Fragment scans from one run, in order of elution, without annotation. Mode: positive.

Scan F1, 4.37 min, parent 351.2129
105.0334,6 / 121.0990,5 / 129.0709,6 / 137.0961,12 / 139.0794,5 / 141.0703,5 / 160.9905,9 / 169.0692,6 / 179.1071,5 / 202.1003,7 / 207.1207,5 / 215.0216,8 / 233.0307,5 / 296.1322,6 / 307.1696,5 / 333.1256,6 / 349.1912,8 / 351.2136,100

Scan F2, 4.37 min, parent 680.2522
337.1045,40 / 338.1058,9 / 365.1347,100 / 366.1388,18

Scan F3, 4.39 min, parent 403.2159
109.1023,30 / 137.0985,15 / 169.1094,23 / 195.0848,14 / 199.0426,14 / 203.1097,19 / 205.1283,100 / 207.0523,13 / 213.0970,21 / 225.0593,14 / 231.1062,70 / 232.1079,16 / 247.0834,21 / 249.1152,21 / 251.0734,17 / 323.2013,14 / 341.2152,31 / 367.1926,16

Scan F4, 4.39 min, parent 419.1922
149.0612,12 / 167.0736,21 / 190.0614,18 / 211.0656,15 / 215.0219,9 / 221.1033,10 / 229.0742,32 / 233.0766,17 / 247.0838,100 / 248.0871,22 / 249.0900,9 / 249.1478,10 / 261.0623,11 / 265.0930,28 / 267.0958,9 / 315.0847,30 / 330.1035,13 / 331.1084,11

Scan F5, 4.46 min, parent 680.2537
335.1797,4 / 337.1028,46 / 338.1055,15 / 365.1339,100 / 366.1373,29 / 367.1440,4

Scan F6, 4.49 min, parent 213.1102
77.0389,4 / 105.0335,100 / 106.0384,16 / 115.9927,4 / 123.0795,6 / 136.0477,5 / 136.9216,4 / 137.0077,4 / 137.0941,6 / 140.0679,5 / 141.0128,4 / 149.0596,13 / 150.0596,5 / 175.0450,5 / 191.0616,5 / 199.0397,10 / 204.8810,5 / 208.9646,8

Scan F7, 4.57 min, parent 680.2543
335.1819,2 / 337.1035,42 / 338.1086,9 / 339.1096,2 / 365.1345,100 / 366.1370,25 / 367.1411,3

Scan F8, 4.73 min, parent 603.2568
261.1091,21 / 262.1103,5 / 365.1346,100 / 366.1404,16

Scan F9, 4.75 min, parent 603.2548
163.0701,2 / 261.1085,20 / 262.1100,7 / 365.1347,100 / 366.1388,19 / 367.1426,3

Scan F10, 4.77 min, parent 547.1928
151.0385,2 / 197.0261,2 / 233.0788,12 / 261.1071,3 / 309.1717,2 / 310.3792,2 / 335.1792,3 / 337.1036,100 / 338.1079,19 / 365.1372,2

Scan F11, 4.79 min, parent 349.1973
105.0328,23 / 119.0926,7 / 123.1197,7 / 124.0813,6 / 154.1247,7 / 181.1172,10 / 183.0600,6 / 186.9832,7 / 194.9209,7 / 197.0579,7 / 215.0205,22 / 216.0213,7 / 225.0354,9 / 249.1106,9 / 281.0803,9 / 293.1331,8 / 330.1200,8 / 349.1959,100

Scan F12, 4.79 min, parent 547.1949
163.0761,13 / 215.0209,14 / 233.0759,24 / 239.0811,13 / 241.0690,12 / 249.1147,10 / 261.1072,45 / 262.1108,10 / 279.1035,9 / 295.0797,12 / 307.0992,57 / 307.1792,10 / 308.0984,9 / 309.0987,10 / 309.1354,18 / 309.2068,18 / 337.1038,100 / 338.1093,22

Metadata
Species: Homo sapiens
Mass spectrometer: maXis
Study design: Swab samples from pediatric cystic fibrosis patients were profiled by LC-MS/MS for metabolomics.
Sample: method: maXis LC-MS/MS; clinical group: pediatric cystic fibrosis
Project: Pediatric CF samples
Keywords: Cystic fibrosis, pediatric
